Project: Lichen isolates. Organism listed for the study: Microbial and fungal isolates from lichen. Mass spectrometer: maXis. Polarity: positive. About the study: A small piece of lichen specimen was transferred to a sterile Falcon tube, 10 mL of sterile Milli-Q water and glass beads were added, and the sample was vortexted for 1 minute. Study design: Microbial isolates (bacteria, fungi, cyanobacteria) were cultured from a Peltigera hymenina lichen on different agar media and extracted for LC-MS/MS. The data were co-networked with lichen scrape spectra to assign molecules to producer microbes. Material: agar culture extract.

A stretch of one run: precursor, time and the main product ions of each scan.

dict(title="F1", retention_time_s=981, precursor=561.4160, mz_values=np.array([107.0839, 142.9598, 187.7900, 213.1097, 229.0700, 229.1393, 230.1466, 241.0891, 244.9301, 268.9528, 309.1970, 320.8574, 421.0279, 421.2239, 449.2644, 483.3185, 483.8700, 541.4247, 544.1559, 554.2913, 555.3461, 559.3804]), intensity_values=np.array([96, 100, 71, 95, 71, 84, 82, 76, 93, 69, 64, 73, 69, 82, 93, 71, 65, 67, 65, 87, 64, 87]))

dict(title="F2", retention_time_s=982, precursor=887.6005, mz_values=np.array([158.9667, 226.9540, 256.0935, 279.1299, 284.1735, 328.2833, 329.2468, 370.2661, 387.2735, 409.4010, 413.2923, 445.3330, 452.3197, 458.2438, 467.3250, 477.1992, 503.0840, 508.8368, 522.9360, 549.5409, 571.3077, 589.8953, 592.8137, 594.1956, 619.5081, 624.1833, 646.3651, 702.3215, 711.5291, 740.7518, 774.9499, 820.7800, 830.3644, 835.3212, 839.2086, 867.6570]), intensity_values=np.array([25, 100, 29, 22, 32, 22, 25, 27, 27, 24, 24, 24, 31, 25, 33, 25, 27, 30, 27, 36, 32, 23, 26, 32, 33, 22, 26, 22, 24, 25, 22, 27, 23, 24, 27, 24]))

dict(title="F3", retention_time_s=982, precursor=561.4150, mz_values=np.array([184.0693, 199.0995, 202.0762, 223.9747, 230.1436, 269.2369, 293.0421, 298.3056, 299.0313, 308.8542, 371.1820, 383.3122, 399.0612, 467.2991, 479.2013, 503.8566, 508.4463, 526.2684, 528.8100, 539.3891, 543.3995, 559.3894, 559.5143]), intensity_values=np.array([98, 77, 73, 75, 83, 67, 83, 75, 83, 73, 69, 73, 75, 96, 87, 79, 75, 67, 79, 73, 73, 100, 73]))

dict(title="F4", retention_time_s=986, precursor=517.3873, mz_values=np.array([183.9536, 188.9677, 197.9502, 242.9318, 255.7437, 262.0395, 264.9309, 292.8860, 300.1481, 301.1529, 304.2932, 310.8938, 325.2869, 329.3522, 337.1946, 337.2732, 347.3072, 350.2631, 350.3032, 363.2574, 367.2170, 378.2872, 385.1778, 397.6517, 407.3987, 441.2607, 449.3076, 455.3267, 456.0022, 456.0617, 467.9629, 474.7821, 475.2548, 478.2355, 505.4493, 508.8333]), intensity_values=np.array([9, 12, 9, 11, 10, 14, 9, 14, 9, 11, 14, 12, 11, 13, 11, 100, 10, 12, 16, 10, 10, 9, 13, 11, 11, 9, 9, 21, 11, 10, 14, 13, 13, 12, 10, 12]))

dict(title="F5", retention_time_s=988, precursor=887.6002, mz_values=np.array([125.1390, 158.9618, 226.9449, 229.9808, 262.2519, 265.9714, 274.9561, 294.9397, 313.2668, 333.8059, 337.8580, 387.2856, 397.3101, 406.1258, 455.3207, 566.2457, 567.3571, 571.3293, 597.4754, 658.3983, 678.0201, 710.5373, 717.7281, 727.5378, 742.0855, 820.2277, 837.9874, 885.5241, 885.8795]), intensity_values=np.array([57, 64, 100, 67, 69, 67, 60, 73, 53, 57, 63, 60, 50, 57, 67, 43, 84, 67, 56, 50, 56, 57, 64, 39, 54, 69, 50, 54, 50]))

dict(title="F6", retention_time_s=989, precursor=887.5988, mz_values=np.array([169.0021, 187.0569, 197.2054, 225.0899, 226.9509, 265.9563, 327.2848, 356.0810, 357.1447, 362.9220, 387.2614, 389.2968, 413.2959, 440.3109, 455.3156, 471.2826, 487.3960, 512.9074, 536.7662, 585.3932, 645.3327, 674.0136, 686.4404, 686.5186, 700.0704, 711.5284, 742.3716, 765.6415, 774.7441, 795.9158, 811.9933, 858.9955]), intensity_values=np.array([58, 57, 54, 46, 46, 49, 46, 57, 46, 58, 45, 54, 46, 53, 100, 47, 51, 59, 47, 50, 51, 53, 51, 49, 51, 55, 54, 51, 51, 54, 74, 46]))

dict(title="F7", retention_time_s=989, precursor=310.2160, mz_values=np.array([98.0399, 110.1056, 149.0996, 166.9976, 170.0100, 170.1450, 173.1489, 213.9879, 214.8885, 221.1476, 233.8692, 243.9714, 266.9457, 267.7365, 283.8513, 284.2920, 285.2815, 294.2758, 308.2595, 308.3015]), intensity_values=np.array([37, 45, 50, 46, 32, 49, 34, 32, 34, 38, 45, 41, 32, 52, 32, 100, 41, 55, 39, 46]))

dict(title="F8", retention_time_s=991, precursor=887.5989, mz_values=np.array([226.9527, 228.1521, 259.0864, 369.2544, 455.3086, 456.3284, 457.3877, 473.1599, 478.0211, 523.2590, 566.2617, 566.8160, 704.5382, 785.1218, 802.2682, 822.1886, 845.0647, 859.1592, 866.8478, 885.7895]), intensity_values=np.array([51, 75, 84, 67, 69, 76, 100, 73, 69, 84, 88, 78, 76, 76, 86, 84, 86, 73, 76, 82]))

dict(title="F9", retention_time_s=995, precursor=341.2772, mz_values=np.array([137.1004, 142.1566, 167.2087, 286.1699, 301.1412, 339.1612, 339.2346, 339.7186]), intensity_values=np.array([92, 87, 66, 66, 77, 100, 70, 70]))

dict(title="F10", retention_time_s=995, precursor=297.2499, mz_values=np.array([78.0365, 127.0697, 129.9985, 147.0918, 154.1233, 217.8778, 233.8936, 239.1183, 240.8079, 244.8490, 258.1518, 265.0210, 281.0417, 282.2141]), intensity_values=np.array([73, 73, 73, 100, 69, 79, 77, 96, 71, 81, 73, 96, 75, 71]))

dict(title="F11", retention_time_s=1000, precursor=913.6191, mz_values=np.array([252.8768, 338.9409, 376.8898, 420.8844, 441.3303, 442.1962, 481.3286, 539.9014, 562.2709, 578.1154, 643.0541, 643.9073, 736.2074, 910.7518]), intensity_values=np.array([69, 63, 50, 63, 63, 57, 100, 77, 73, 51, 51, 50, 63, 60]))

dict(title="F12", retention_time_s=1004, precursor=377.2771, mz_values=np.array([125.1330, 137.0605, 142.0806, 151.1627, 159.0394, 165.1791, 183.1200, 184.1205, 190.9038, 213.1620, 239.1799, 241.8281, 251.1771, 252.1800, 257.2508, 264.8979, 281.7060, 291.2118, 317.2489, 324.1527, 328.8856, 331.2648, 334.8790, 337.2133, 353.1727, 357.2351, 374.6524, 374.8875, 375.1722, 375.2652, 375.3013]), intensity_values=np.array([100, 37, 42, 40, 48, 39, 70, 35, 39, 35, 37, 37, 75, 61, 42, 41, 43, 37, 36, 35, 35, 43, 51, 35, 35, 46, 51, 49, 35, 41, 73]))
